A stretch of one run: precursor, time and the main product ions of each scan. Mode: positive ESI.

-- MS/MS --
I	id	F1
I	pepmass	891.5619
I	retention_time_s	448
{89.061, 18}  {133.086, 25}  {309.280, 15}  {311.295, 309}  {312.297, 78}
{313.300, 15}  {377.213, 16}  {411.301, 19}  {887.560, 20}  {887.608, 17}
{888.542, 16}  {889.077, 132}  {889.579, 186}  {891.558, 999}

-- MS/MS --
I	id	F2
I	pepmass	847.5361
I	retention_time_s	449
{89.059, 22}  {133.084, 28}  {177.112, 23}  {199.128, 11}  {221.140, 16}
{265.166, 18}  {311.295, 285}  {312.299, 63}  {837.042, 11}  {837.531, 11}
{844.519, 11}  {845.055, 140}  {845.554, 160}  {847.531, 999}

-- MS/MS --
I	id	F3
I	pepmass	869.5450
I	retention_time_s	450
{133.087, 22}  {144.076, 17}  {177.108, 22}  {311.295, 391}  {312.297, 75}
{313.301, 33}  {836.540, 39}  {837.038, 36}  {837.549, 18}  {865.589, 191}
{866.591, 111}  {867.065, 169}  {867.568, 205}  {869.545, 999}

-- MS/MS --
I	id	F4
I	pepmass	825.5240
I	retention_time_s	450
{89.061, 19}  {133.086, 34}  {177.111, 21}  {243.152, 13}  {309.280, 15}
{311.295, 322}  {312.298, 68}  {313.302, 12}  {814.533, 13}  {821.564, 67}
{822.570, 37}  {823.040, 188}  {823.542, 156}  {825.519, 999}

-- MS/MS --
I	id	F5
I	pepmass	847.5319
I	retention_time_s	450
{89.062, 28}  {133.085, 42}  {177.111, 18}  {215.121, 18}  {309.276, 19}
{311.295, 359}  {312.300, 75}  {377.212, 21}  {814.523, 32}  {815.026, 28}
{837.051, 19}  {845.053, 170}  {845.555, 208}  {847.531, 999}

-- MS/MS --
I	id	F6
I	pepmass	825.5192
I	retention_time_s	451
{89.059, 20}  {133.085, 36}  {215.128, 21}  {265.167, 20}  {309.281, 25}
{311.295, 266}  {312.297, 51}  {792.522, 21}  {793.518, 18}  {821.559, 103}
{822.566, 57}  {823.041, 184}  {823.542, 173}  {825.518, 999}

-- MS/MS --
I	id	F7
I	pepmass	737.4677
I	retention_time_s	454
{89.061, 17}  {133.085, 28}  {177.112, 26}  {221.138, 17}  {311.296, 198}
{312.296, 36}  {313.302, 15}  {726.470, 17}  {726.972, 22}  {733.506, 23}
{734.516, 29}  {734.988, 185}  {735.491, 137}  {737.466, 999}

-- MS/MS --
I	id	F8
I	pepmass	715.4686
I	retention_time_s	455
{89.060, 101}  {133.084, 148}  {177.113, 88}  {221.140, 77}  {243.152, 36}
{309.280, 29}  {311.295, 999}  {312.298, 282}  {313.301, 30}  {704.467, 44}
{704.967, 52}  {712.432, 40}  {712.973, 370}  {713.476, 252}

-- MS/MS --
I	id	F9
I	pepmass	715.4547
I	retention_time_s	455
{89.060, 16}  {133.086, 22}  {177.112, 27}  {199.127, 10}  {221.140, 10}
{311.295, 245}  {312.297, 41}  {704.456, 13}  {704.967, 16}  {705.464, 10}
{712.443, 9}  {712.975, 153}  {713.477, 129}  {715.454, 999}

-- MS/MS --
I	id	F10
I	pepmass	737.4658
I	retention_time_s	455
{133.087, 27}  {166.089, 16}  {309.280, 28}  {311.294, 255}  {312.297, 43}
{313.298, 18}  {704.463, 20}  {704.965, 18}  {726.971, 21}  {733.503, 111}
{734.512, 153}  {734.986, 146}  {735.492, 181}  {737.466, 999}

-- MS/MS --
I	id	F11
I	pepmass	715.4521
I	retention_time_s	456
{89.058, 29}  {133.086, 39}  {166.089, 10}  {177.110, 20}  {309.276, 14}
{311.294, 234}  {312.297, 72}  {682.955, 11}  {704.443, 15}  {712.436, 19}
{712.493, 12}  {712.974, 111}  {713.482, 86}  {715.453, 999}

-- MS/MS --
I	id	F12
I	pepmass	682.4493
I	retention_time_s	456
{89.059, 80}  {133.086, 90}  {177.112, 99}  {232.127, 40}  {254.146, 44}
{297.279, 49}  {309.278, 35}  {311.295, 999}  {312.298, 187}  {321.229, 38}
{343.250, 77}  {678.915, 41}  {679.423, 58}  {680.423, 38}

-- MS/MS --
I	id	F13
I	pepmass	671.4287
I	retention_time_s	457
{89.060, 29}  {133.086, 44}  {177.111, 22}  {221.139, 12}  {232.128, 8}
{265.164, 14}  {311.295, 224}  {312.297, 66}  {660.440, 21}  {660.936, 14}
{668.444, 14}  {668.949, 124}  {669.453, 114}  {671.428, 999}

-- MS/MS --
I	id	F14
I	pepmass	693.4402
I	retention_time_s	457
{89.060, 22}  {133.086, 26}  {199.128, 10}  {254.140, 12}  {309.280, 10}
{311.295, 229}  {312.299, 49}  {682.451, 23}  {689.483, 66}  {690.484, 91}
{690.961, 130}  {691.467, 127}  {691.917, 12}  {693.441, 999}

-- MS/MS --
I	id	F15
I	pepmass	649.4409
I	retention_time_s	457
{89.060, 78}  {117.094, 40}  {133.086, 138}  {177.111, 64}  {199.133, 43}
{221.137, 63}  {311.295, 999}  {312.298, 194}  {313.301, 54}  {645.483, 47}
{646.465, 126}  {646.933, 132}  {647.427, 81}  {647.457, 75}

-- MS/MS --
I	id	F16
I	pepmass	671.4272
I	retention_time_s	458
{89.061, 12}  {133.085, 22}  {177.113, 12}  {232.131, 10}  {311.294, 195}
{312.300, 35}  {431.302, 8}  {660.440, 24}  {660.941, 18}  {661.427, 8}
{668.444, 11}  {668.949, 113}  {669.449, 104}  {671.427, 999}

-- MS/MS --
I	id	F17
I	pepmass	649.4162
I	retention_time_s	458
{89.060, 30}  {117.089, 15}  {133.086, 29}  {177.111, 20}  {199.127, 13}
{311.295, 235}  {312.298, 44}  {638.419, 15}  {638.917, 12}  {645.461, 19}
{646.462, 83}  {646.932, 59}  {647.439, 83}  {649.415, 999}

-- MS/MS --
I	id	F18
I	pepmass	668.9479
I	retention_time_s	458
{133.087, 143}  {177.111, 68}  {184.073, 229}  {254.143, 64}  {297.281, 77}
{311.293, 999}  {312.296, 264}  {638.422, 67}  {660.440, 54}  {665.419, 64}
{666.437, 141}  {666.964, 59}  {667.409, 56}  {668.950, 499}

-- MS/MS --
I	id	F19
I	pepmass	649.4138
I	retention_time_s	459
{89.059, 19}  {133.085, 13}  {175.133, 12}  {177.112, 17}  {311.294, 188}
{312.299, 47}  {638.421, 20}  {638.927, 19}  {645.453, 22}  {646.400, 13}
{646.461, 85}  {646.937, 95}  {647.441, 83}  {649.414, 999}

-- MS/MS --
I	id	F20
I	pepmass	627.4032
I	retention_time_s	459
{89.060, 39}  {133.087, 50}  {177.110, 38}  {221.138, 15}  {243.152, 15}
{311.294, 318}  {312.297, 54}  {616.409, 17}  {624.033, 33}  {624.399, 21}
{624.447, 13}  {624.924, 55}  {625.425, 47}  {627.399, 999}

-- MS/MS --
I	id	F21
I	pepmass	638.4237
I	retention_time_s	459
{89.059, 47}  {133.084, 127}  {232.128, 73}  {254.139, 51}  {297.281, 53}
{309.273, 73}  {311.295, 999}  {312.299, 228}  {483.372, 67}  {634.893, 47}
{635.395, 169}  {635.890, 123}  {636.385, 59}  {636.464, 45}

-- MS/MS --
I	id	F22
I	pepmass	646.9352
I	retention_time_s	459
{89.061, 64}  {117.093, 56}  {133.084, 55}  {175.135, 71}  {177.111, 54}
{311.295, 999}  {312.298, 219}  {616.917, 61}  {638.419, 82}  {638.926, 118}
{643.424, 57}  {643.489, 90}  {644.469, 67}  {646.937, 474}

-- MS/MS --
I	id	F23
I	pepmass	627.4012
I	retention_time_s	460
{89.061, 17}  {133.087, 16}  {177.111, 15}  {232.128, 8}  {311.294, 170}
{312.296, 37}  {616.404, 15}  {616.911, 16}  {617.411, 9}  {624.032, 25}
{624.398, 13}  {624.923, 79}  {625.427, 71}  {627.401, 999}

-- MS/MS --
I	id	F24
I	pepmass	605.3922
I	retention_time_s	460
{89.061, 30}  {133.085, 48}  {177.113, 62}  {199.133, 16}  {311.295, 313}
{312.298, 70}  {313.295, 12}  {594.398, 14}  {594.901, 12}  {601.430, 15}
{602.431, 152}  {602.910, 42}  {603.419, 67}  {605.388, 999}

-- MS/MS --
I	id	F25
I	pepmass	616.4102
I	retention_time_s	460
{89.060, 150}  {133.086, 86}  {144.079, 77}  {245.940, 143}  {267.941, 84}
{311.294, 999}  {312.297, 236}  {393.973, 74}  {475.995, 80}  {540.006, 120}
{613.425, 245}  {613.880, 85}  {614.435, 114}  {616.409, 109}

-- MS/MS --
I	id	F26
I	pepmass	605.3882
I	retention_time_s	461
{89.060, 20}  {133.086, 18}  {177.111, 32}  {188.101, 7}  {221.140, 8}
{311.295, 197}  {312.297, 50}  {343.246, 9}  {594.395, 15}  {594.897, 15}
{602.429, 98}  {602.912, 30}  {603.414, 57}  {605.387, 999}

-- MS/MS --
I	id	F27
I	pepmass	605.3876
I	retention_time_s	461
{89.060, 17}  {133.085, 27}  {177.111, 15}  {232.130, 19}  {311.295, 182}
{312.298, 39}  {343.246, 12}  {594.400, 12}  {594.894, 22}  {601.424, 16}
{602.431, 68}  {602.909, 56}  {603.417, 48}  {605.389, 999}

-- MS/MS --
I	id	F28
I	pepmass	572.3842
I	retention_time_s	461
{89.059, 59}  {133.085, 117}  {144.075, 42}  {175.132, 29}  {188.102, 67}
{210.115, 51}  {311.295, 999}  {312.299, 199}  {333.186, 32}  {343.247, 39}
{421.239, 32}  {569.406, 146}  {570.408, 56}  {572.386, 58}

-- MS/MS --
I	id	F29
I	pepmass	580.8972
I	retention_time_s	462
{83.085, 31}  {89.060, 60}  {133.086, 137}  {177.114, 34}  {309.285, 40}
{311.293, 999}  {312.300, 292}  {365.263, 47}  {572.382, 140}  {572.886, 104}
{573.376, 58}  {577.384, 50}  {579.363, 79}  {580.893, 171}

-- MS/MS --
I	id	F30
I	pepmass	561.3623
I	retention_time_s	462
{89.058, 31}  {133.086, 29}  {177.114, 27}  {210.120, 8}  {221.141, 11}
{265.160, 8}  {311.294, 241}  {312.299, 51}  {550.376, 17}  {550.873, 15}
{558.404, 42}  {558.884, 19}  {559.386, 39}  {561.361, 999}

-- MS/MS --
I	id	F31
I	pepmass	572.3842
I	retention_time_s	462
{89.060, 70}  {133.087, 73}  {177.117, 48}  {210.117, 72}  {232.129, 50}
{311.293, 999}  {312.302, 148}  {343.247, 80}  {552.451, 53}  {569.361, 191}
{569.402, 309}  {569.482, 56}  {569.873, 41}  {570.411, 110}

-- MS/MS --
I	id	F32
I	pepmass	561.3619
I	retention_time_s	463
{89.059, 19}  {133.084, 20}  {175.096, 8}  {177.112, 20}  {188.103, 8}
{210.115, 8}  {232.128, 9}  {311.295, 133}  {312.298, 23}  {550.371, 14}
{558.404, 18}  {558.883, 15}  {559.389, 28}  {561.362, 999}

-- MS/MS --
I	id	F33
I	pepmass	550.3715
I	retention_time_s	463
{85.105, 71}  {89.059, 265}  {133.087, 229}  {144.078, 89}  {177.112, 82}
{188.102, 85}  {283.262, 60}  {311.295, 999}  {312.298, 256}  {328.205, 49}
{343.250, 54}  {546.819, 60}  {547.348, 114}  {547.832, 78}

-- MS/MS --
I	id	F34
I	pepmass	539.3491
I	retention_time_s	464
{89.061, 17}  {133.089, 7}  {166.091, 8}  {177.111, 9}  {210.118, 9}
{311.294, 149}  {312.298, 25}  {395.227, 7}  {525.298, 8}  {525.369, 9}
{528.857, 16}  {536.872, 15}  {537.373, 51}  {539.349, 999}

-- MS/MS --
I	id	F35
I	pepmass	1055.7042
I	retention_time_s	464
{171.103, 7}  {311.295, 20}  {312.299, 27}  {771.444, 5}  {1051.676, 23}
{1051.748, 32}  {1052.673, 12}  {1052.746, 9}  {1053.675, 9}  {1053.733, 12}
{1055.705, 999}

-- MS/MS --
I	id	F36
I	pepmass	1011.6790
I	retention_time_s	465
{311.294, 26}  {312.298, 19}  {727.409, 9}  {728.420, 7}  {1007.666, 15}
{1007.718, 17}  {1008.661, 10}  {1008.726, 7}  {1009.682, 8}  {1011.678, 999}

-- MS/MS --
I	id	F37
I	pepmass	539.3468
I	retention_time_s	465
{89.059, 30}  {113.129, 24}  {119.083, 18}  {133.084, 30}  {177.110, 22}
{254.143, 18}  {311.294, 205}  {312.303, 71}  {423.364, 22}  {528.361, 26}
{536.338, 43}  {537.318, 28}  {537.378, 154}  {539.350, 999}

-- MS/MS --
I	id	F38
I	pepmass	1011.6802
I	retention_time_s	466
{89.059, 7}  {135.117, 6}  {283.266, 12}  {309.278, 13}  {311.295, 47}
{312.301, 17}  {445.370, 9}  {727.418, 13}  {967.714, 6}  {989.567, 6}
{1007.679, 30}  {1008.646, 30}  {1009.689, 23}  {1011.678, 999}

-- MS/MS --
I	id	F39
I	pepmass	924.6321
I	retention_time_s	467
{311.293, 21}  {312.296, 19}  {639.356, 13}  {920.673, 11}  {921.643, 16}
{922.009, 13}  {924.631, 999}

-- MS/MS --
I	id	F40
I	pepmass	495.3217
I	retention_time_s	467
{85.104, 25}  {89.060, 23}  {173.137, 19}  {177.114, 30}  {253.214, 17}
{311.292, 164}  {312.297, 35}  {351.708, 18}  {400.962, 18}  {453.336, 53}
{492.819, 30}  {493.343, 43}  {493.390, 21}  {495.320, 999}

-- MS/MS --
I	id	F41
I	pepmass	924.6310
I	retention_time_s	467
{639.350, 13}  {920.679, 14}  {922.006, 12}  {924.630, 999}

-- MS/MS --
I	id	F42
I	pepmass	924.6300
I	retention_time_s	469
{310.284, 13}  {311.294, 21}  {639.354, 11}  {920.600, 28}  {920.655, 12}
{921.608, 32}  {922.007, 43}  {922.600, 23}  {922.685, 11}  {923.016, 11}
{923.080, 13}  {924.630, 999}

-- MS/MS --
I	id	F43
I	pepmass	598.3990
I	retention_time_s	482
{89.060, 26}  {133.088, 37}  {137.134, 18}  {177.111, 38}  {203.145, 17}
{339.319, 22}  {381.279, 20}  {453.353, 19}  {461.270, 26}  {587.414, 22}
{595.412, 28}  {595.925, 39}  {596.413, 44}  {598.399, 999}

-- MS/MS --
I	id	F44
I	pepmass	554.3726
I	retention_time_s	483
{89.059, 21}  {133.086, 27}  {166.092, 19}  {177.111, 27}  {188.102, 17}
{276.156, 15}  {417.243, 20}  {543.384, 25}  {543.881, 22}  {551.308, 18}
{551.388, 94}  {551.919, 15}  {552.407, 54}  {554.371, 999}

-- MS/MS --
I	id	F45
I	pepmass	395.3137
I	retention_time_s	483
{81.067, 116}  {109.103, 63}  {123.110, 71}  {131.080, 111}  {153.071, 66}
{157.100, 116}  {159.113, 129}  {229.206, 83}  {253.203, 68}  {282.279, 83}
{393.215, 106}  {393.318, 141}  {393.348, 76}  {395.314, 999}

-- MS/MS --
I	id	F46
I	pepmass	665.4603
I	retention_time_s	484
{184.074, 61}  {199.134, 22}  {309.280, 36}  {311.294, 35}  {409.216, 30}
{477.353, 40}  {506.357, 24}  {662.423, 28}  {662.452, 31}  {662.526, 30}
{662.732, 20}  {663.448, 132}  {663.480, 89}  {665.461, 999}

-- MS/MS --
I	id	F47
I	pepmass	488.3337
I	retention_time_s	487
{89.063, 67}  {133.089, 29}  {141.162, 47}  {189.084, 29}  {233.116, 69}
{235.129, 37}  {298.282, 32}  {351.211, 31}  {468.383, 42}  {477.343, 59}
{481.250, 34}  {485.366, 334}  {486.370, 148}  {488.333, 999}

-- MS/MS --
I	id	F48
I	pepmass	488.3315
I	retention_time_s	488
{85.100, 43}  {99.041, 40}  {119.084, 53}  {137.130, 53}  {165.124, 107}
{166.088, 53}  {176.116, 45}  {195.164, 45}  {233.113, 336}  {276.157, 76}
{477.844, 43}  {485.366, 375}  {486.361, 142}  {488.331, 999}

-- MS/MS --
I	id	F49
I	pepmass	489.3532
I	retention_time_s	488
{149.095, 52}  {169.112, 54}  {193.157, 50}  {203.182, 71}  {233.113, 438}
{234.115, 129}  {235.131, 61}  {337.303, 61}  {390.249, 52}  {429.327, 74}
{468.426, 60}  {486.417, 118}  {487.365, 135}  {489.356, 999}

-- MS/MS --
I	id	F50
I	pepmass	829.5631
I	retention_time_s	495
{283.260, 32}  {311.301, 53}  {381.228, 25}  {545.300, 31}  {748.470, 38}
{748.970, 33}  {825.567, 53}  {826.505, 129}  {826.575, 41}  {827.019, 46}
{827.524, 68}  {827.568, 78}  {828.021, 26}  {829.561, 999}

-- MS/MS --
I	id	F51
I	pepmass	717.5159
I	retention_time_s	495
{133.085, 62}  {171.137, 40}  {309.281, 42}  {713.477, 47}  {713.946, 75}
{714.105, 36}  {714.419, 41}  {714.463, 38}  {714.537, 58}  {715.411, 34}
{715.459, 97}  {715.511, 163}  {715.962, 71}  {717.512, 999}

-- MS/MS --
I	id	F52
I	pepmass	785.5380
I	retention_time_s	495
{133.082, 17}  {184.074, 12}  {279.230, 14}  {283.273, 13}  {307.259, 12}
{309.275, 23}  {311.296, 27}  {312.295, 14}  {781.539, 43}  {782.493, 38}
{782.980, 49}  {783.521, 46}  {784.012, 25}  {785.538, 999}

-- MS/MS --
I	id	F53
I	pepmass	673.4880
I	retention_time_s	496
{133.087, 30}  {171.120, 22}  {309.282, 54}  {311.303, 64}  {339.322, 30}
{411.363, 22}  {427.355, 27}  {502.712, 25}  {669.941, 27}  {670.442, 26}
{670.503, 29}  {670.930, 37}  {671.461, 164}  {673.484, 999}

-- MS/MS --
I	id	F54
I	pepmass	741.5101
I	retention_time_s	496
{121.102, 19}  {309.278, 18}  {310.281, 19}  {457.241, 35}  {737.483, 21}
{737.990, 17}  {738.477, 54}  {738.565, 17}  {738.974, 24}  {739.482, 48}
{739.535, 39}  {739.566, 36}  {739.992, 24}  {741.513, 999}

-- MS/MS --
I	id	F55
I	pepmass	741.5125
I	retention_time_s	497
{121.102, 23}  {309.279, 18}  {311.292, 28}  {597.903, 18}  {660.404, 22}
{737.552, 23}  {737.946, 21}  {738.462, 57}  {738.519, 40}  {738.968, 38}
{739.472, 56}  {739.552, 23}  {739.972, 30}  {741.512, 999}

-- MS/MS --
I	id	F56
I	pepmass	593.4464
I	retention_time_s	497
{81.029, 41}  {179.110, 35}  {191.185, 36}  {195.090, 36}  {253.289, 34}
{310.308, 45}  {311.297, 109}  {405.347, 50}  {579.482, 76}  {590.407, 144}
{590.443, 91}  {590.588, 54}  {591.419, 216}  {593.448, 999}

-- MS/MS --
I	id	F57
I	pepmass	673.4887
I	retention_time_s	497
{99.083, 67}  {133.085, 121}  {215.123, 163}  {309.277, 134}  {311.295, 241}
{411.362, 90}  {670.437, 293}  {670.510, 87}  {670.651, 72}  {671.085, 80}
{671.418, 205}  {671.464, 366}  {671.505, 474}  {673.480, 999}

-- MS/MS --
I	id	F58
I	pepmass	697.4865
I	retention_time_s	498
{95.086, 28}  {283.174, 22}  {291.225, 22}  {309.270, 25}  {321.245, 27}
{339.327, 21}  {493.272, 24}  {663.490, 26}  {677.455, 21}  {693.954, 40}
{694.946, 29}  {695.447, 68}  {695.506, 111}  {697.486, 999}

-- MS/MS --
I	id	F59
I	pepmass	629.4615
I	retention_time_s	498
{89.059, 23}  {107.091, 20}  {143.105, 20}  {148.102, 21}  {183.052, 26}
{243.176, 20}  {309.283, 25}  {311.293, 24}  {339.320, 30}  {415.199, 24}
{626.037, 22}  {626.430, 25}  {627.445, 138}  {629.462, 999}

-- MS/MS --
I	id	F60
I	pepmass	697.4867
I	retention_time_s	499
{125.094, 32}  {133.088, 31}  {184.076, 16}  {217.109, 16}  {309.281, 26}
{643.463, 20}  {678.596, 21}  {693.943, 35}  {694.452, 31}  {694.484, 49}
{695.280, 19}  {695.453, 95}  {695.960, 55}  {697.487, 999}

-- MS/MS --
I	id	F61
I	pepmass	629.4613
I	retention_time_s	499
{167.110, 36}  {311.283, 30}  {327.195, 22}  {421.335, 24}  {427.350, 28}
{470.344, 22}  {625.465, 21}  {626.349, 22}  {626.416, 23}  {626.459, 25}
{626.502, 34}  {627.465, 133}  {627.544, 36}  {629.457, 999}

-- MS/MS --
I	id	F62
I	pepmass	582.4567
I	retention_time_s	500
{81.032, 874}  {111.118, 455}  {113.133, 477}  {155.182, 514}  {175.135, 558}
{215.141, 500}  {311.296, 756}  {311.329, 647}  {312.333, 698}  {369.376, 911}
{558.018, 492}  {579.396, 668}  {579.438, 492}  {580.451, 999}

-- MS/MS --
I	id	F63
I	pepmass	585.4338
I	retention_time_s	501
{81.030, 49}  {117.092, 28}  {141.164, 23}  {233.177, 32}  {311.332, 57}
{369.370, 59}  {371.236, 32}  {427.409, 34}  {582.416, 19}  {582.463, 25}
{582.855, 22}  {583.392, 39}  {583.425, 64}  {585.433, 999}

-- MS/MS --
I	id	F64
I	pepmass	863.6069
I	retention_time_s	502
{429.373, 163}  {430.377, 158}  {431.379, 130}  {437.345, 67}  {810.518, 44}
{859.584, 102}  {860.051, 65}  {860.582, 137}  {861.034, 61}  {861.490, 61}
{861.570, 175}  {861.656, 92}  {862.037, 72}  {863.607, 999}

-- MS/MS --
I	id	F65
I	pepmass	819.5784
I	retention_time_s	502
{307.261, 26}  {507.278, 31}  {815.514, 73}  {815.558, 62}  {815.612, 56}
{815.993, 50}  {816.040, 57}  {816.556, 93}  {816.629, 34}  {817.022, 34}
{817.518, 120}  {817.575, 123}  {817.987, 28}  {819.581, 999}

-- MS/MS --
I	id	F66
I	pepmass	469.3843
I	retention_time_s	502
{127.086, 18}  {165.098, 19}  {184.140, 25}  {242.208, 28}  {261.145, 18}
{270.246, 120}  {288.242, 21}  {352.973, 18}  {361.186, 18}  {466.527, 30}
{467.248, 28}  {467.315, 25}  {467.376, 67}  {469.386, 999}

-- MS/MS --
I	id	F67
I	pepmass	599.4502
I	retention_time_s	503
{173.152, 75}  {183.212, 52}  {191.178, 44}  {201.163, 44}  {345.198, 44}
{411.351, 83}  {413.369, 52}  {423.359, 124}  {424.367, 85}  {596.396, 87}
{596.913, 57}  {597.440, 163}  {597.884, 55}  {599.447, 999}

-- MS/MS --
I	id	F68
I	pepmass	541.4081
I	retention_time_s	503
{79.055, 17}  {95.051, 27}  {133.101, 32}  {161.097, 20}  {210.119, 20}
{232.125, 19}  {295.310, 19}  {367.309, 18}  {412.222, 20}  {423.350, 21}
{538.373, 24}  {539.391, 59}  {539.430, 65}  {541.407, 999}

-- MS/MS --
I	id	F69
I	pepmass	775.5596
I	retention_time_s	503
{97.104, 16}  {117.091, 36}  {255.175, 19}  {283.265, 26}  {309.280, 25}
{325.274, 18}  {612.520, 21}  {771.549, 40}  {771.986, 22}  {772.503, 39}
{773.017, 32}  {773.519, 92}  {773.637, 17}  {775.552, 999}

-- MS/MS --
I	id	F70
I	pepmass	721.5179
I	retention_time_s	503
{89.058, 43}  {133.083, 43}  {133.104, 38}  {283.268, 35}  {311.293, 46}
{375.200, 38}  {437.200, 47}  {717.552, 113}  {718.457, 69}  {718.550, 84}
{719.036, 63}  {719.481, 107}  {719.965, 58}  {721.521, 999}

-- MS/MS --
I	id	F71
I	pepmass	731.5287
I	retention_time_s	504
{173.098, 12}  {233.174, 10}  {309.281, 22}  {311.304, 15}  {339.322, 20}
{449.284, 11}  {688.087, 10}  {727.517, 10}  {727.547, 9}  {728.504, 22}
{728.965, 13}  {729.520, 75}  {729.969, 22}  {731.527, 999}

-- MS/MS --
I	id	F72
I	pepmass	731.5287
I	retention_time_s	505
{117.090, 11}  {177.112, 9}  {237.154, 11}  {327.191, 10}  {340.287, 8}
{727.515, 12}  {727.574, 12}  {727.974, 12}  {728.463, 24}  {728.541, 26}
{728.981, 11}  {729.512, 61}  {729.962, 20}  {731.528, 999}

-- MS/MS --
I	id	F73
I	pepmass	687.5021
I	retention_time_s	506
{171.121, 8}  {223.064, 11}  {309.282, 10}  {375.201, 8}  {404.251, 8}
{683.525, 8}  {684.099, 8}  {684.496, 15}  {684.554, 14}  {684.978, 12}
{685.384, 9}  {685.485, 108}  {685.950, 14}  {687.501, 999}

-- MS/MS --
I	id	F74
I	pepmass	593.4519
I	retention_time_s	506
{117.092, 28}  {227.201, 21}  {310.310, 32}  {311.289, 29}  {312.779, 21}
{344.325, 25}  {407.325, 21}  {439.255, 22}  {589.447, 25}  {589.882, 24}
{590.442, 188}  {590.595, 19}  {591.431, 117}  {593.451, 999}

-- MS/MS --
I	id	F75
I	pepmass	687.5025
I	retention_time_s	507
{117.091, 8}  {199.130, 10}  {265.102, 10}  {283.263, 16}  {385.234, 11}
{411.365, 17}  {431.240, 10}  {498.320, 9}  {683.954, 12}  {684.483, 25}
{685.424, 21}  {685.493, 89}  {685.928, 9}  {687.501, 999}

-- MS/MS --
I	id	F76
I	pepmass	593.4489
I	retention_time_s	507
{171.138, 38}  {201.155, 18}  {309.166, 16}  {311.303, 18}  {369.367, 31}
{411.357, 17}  {464.307, 16}  {581.613, 16}  {590.353, 17}  {590.447, 181}
{591.323, 18}  {591.421, 93}  {591.450, 80}  {593.448, 999}

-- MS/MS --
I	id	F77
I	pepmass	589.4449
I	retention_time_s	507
{175.136, 53}  {176.051, 25}  {313.248, 25}  {339.329, 31}  {411.360, 57}
{428.364, 35}  {439.422, 30}  {558.021, 51}  {570.456, 29}  {586.045, 49}
{586.083, 29}  {586.420, 71}  {587.414, 110}  {589.443, 999}

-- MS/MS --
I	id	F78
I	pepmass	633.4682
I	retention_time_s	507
{135.079, 26}  {155.063, 22}  {171.141, 28}  {225.069, 24}  {283.269, 31}
{310.279, 25}  {339.328, 39}  {435.233, 22}  {593.434, 25}  {630.442, 33}
{630.518, 28}  {630.942, 34}  {631.427, 85}  {633.469, 999}

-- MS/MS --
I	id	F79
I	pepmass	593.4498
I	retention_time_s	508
{117.092, 14}  {141.169, 14}  {311.327, 24}  {339.325, 68}  {361.349, 13}
{373.250, 14}  {409.355, 13}  {563.401, 15}  {589.439, 18}  {589.913, 18}
{590.447, 183}  {590.597, 14}  {591.442, 83}  {593.450, 999}

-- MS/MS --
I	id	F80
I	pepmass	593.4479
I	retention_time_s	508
{133.083, 20}  {197.222, 16}  {309.324, 14}  {310.317, 14}  {339.323, 75}
{340.331, 14}  {341.300, 14}  {407.379, 13}  {578.472, 13}  {582.954, 19}
{589.446, 23}  {590.445, 179}  {591.446, 103}  {593.448, 999}

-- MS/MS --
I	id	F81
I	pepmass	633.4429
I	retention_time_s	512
{150.129, 26}  {151.109, 28}  {199.132, 30}  {211.091, 107}  {326.272, 29}
{337.284, 26}  {445.341, 35}  {446.345, 49}  {593.031, 31}  {630.421, 112}
{630.491, 113}  {631.433, 132}  {631.513, 57}  {633.448, 999}

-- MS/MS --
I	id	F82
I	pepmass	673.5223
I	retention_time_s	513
{85.099, 28}  {97.100, 26}  {119.088, 23}  {175.136, 24}  {283.261, 31}
{319.180, 24}  {417.221, 54}  {425.367, 23}  {505.315, 31}  {670.390, 44}
{670.441, 38}  {670.484, 52}  {671.503, 210}  {673.523, 999}

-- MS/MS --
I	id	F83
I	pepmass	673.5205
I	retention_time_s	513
{107.084, 22}  {309.271, 21}  {411.355, 24}  {425.376, 21}  {426.396, 19}
{670.431, 42}  {670.513, 27}  {670.607, 22}  {670.951, 30}  {671.305, 25}
{671.450, 85}  {671.503, 207}  {671.947, 34}  {673.522, 999}

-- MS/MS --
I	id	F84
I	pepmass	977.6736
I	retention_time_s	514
{184.068, 21}  {227.201, 56}  {311.287, 23}  {777.492, 20}  {832.499, 24}
{973.644, 50}  {973.709, 33}  {974.604, 23}  {974.661, 24}  {975.129, 24}
{975.609, 29}  {975.694, 63}  {976.095, 32}  {977.675, 999}

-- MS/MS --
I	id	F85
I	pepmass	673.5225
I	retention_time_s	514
{117.091, 23}  {165.094, 20}  {213.118, 16}  {213.154, 17}  {227.125, 16}
{363.209, 23}  {652.585, 16}  {670.493, 40}  {671.324, 16}  {671.446, 75}
{671.506, 265}  {671.761, 25}  {671.918, 16}  {673.520, 999}

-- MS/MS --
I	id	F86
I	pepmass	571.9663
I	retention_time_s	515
{85.103, 402}  {99.079, 180}  {115.077, 144}  {117.091, 999}  {127.151, 147}
{175.135, 652}  {183.216, 159}  {197.229, 159}  {233.175, 402}  {291.214, 166}
{317.172, 857}  {319.186, 566}  {369.374, 147}  {569.438, 595}

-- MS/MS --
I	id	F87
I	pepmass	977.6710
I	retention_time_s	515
{107.087, 70}  {123.108, 76}  {180.077, 76}  {228.204, 94}  {268.167, 76}
{309.281, 118}  {715.472, 75}  {803.561, 81}  {973.656, 124}  {974.676, 165}
{975.604, 129}  {975.675, 127}  {975.743, 73}  {977.668, 999}

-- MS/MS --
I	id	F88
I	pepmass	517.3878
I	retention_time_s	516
{81.074, 54}  {99.038, 44}  {135.001, 41}  {153.024, 41}  {183.209, 39}
{197.188, 39}  {233.112, 103}  {234.112, 39}  {235.128, 146}  {261.157, 64}
{514.399, 52}  {515.352, 46}  {515.442, 125}  {517.385, 999}

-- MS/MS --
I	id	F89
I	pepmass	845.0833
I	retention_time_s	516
{485.285, 43}  {519.378, 46}  {587.361, 47}  {757.513, 44}  {795.490, 41}
{841.567, 151}  {842.091, 72}  {842.520, 63}  {842.561, 62}  {842.607, 63}
{843.056, 63}  {843.114, 84}  {843.568, 251}  {845.083, 999}

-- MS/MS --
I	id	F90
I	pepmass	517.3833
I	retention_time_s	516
{97.066, 92}  {145.065, 78}  {163.112, 78}  {233.117, 500}  {234.113, 90}
{235.130, 173}  {265.106, 90}  {273.102, 81}  {329.155, 81}  {359.188, 101}
{402.689, 95}  {502.403, 107}  {515.388, 104}  {517.386, 999}

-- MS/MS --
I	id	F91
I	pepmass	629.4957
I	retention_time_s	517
{81.031, 35}  {115.114, 46}  {181.107, 25}  {217.105, 28}  {243.174, 30}
{309.278, 26}  {311.222, 28}  {333.157, 24}  {575.423, 29}  {626.474, 50}
{627.383, 37}  {627.438, 71}  {627.483, 195}  {629.498, 999}
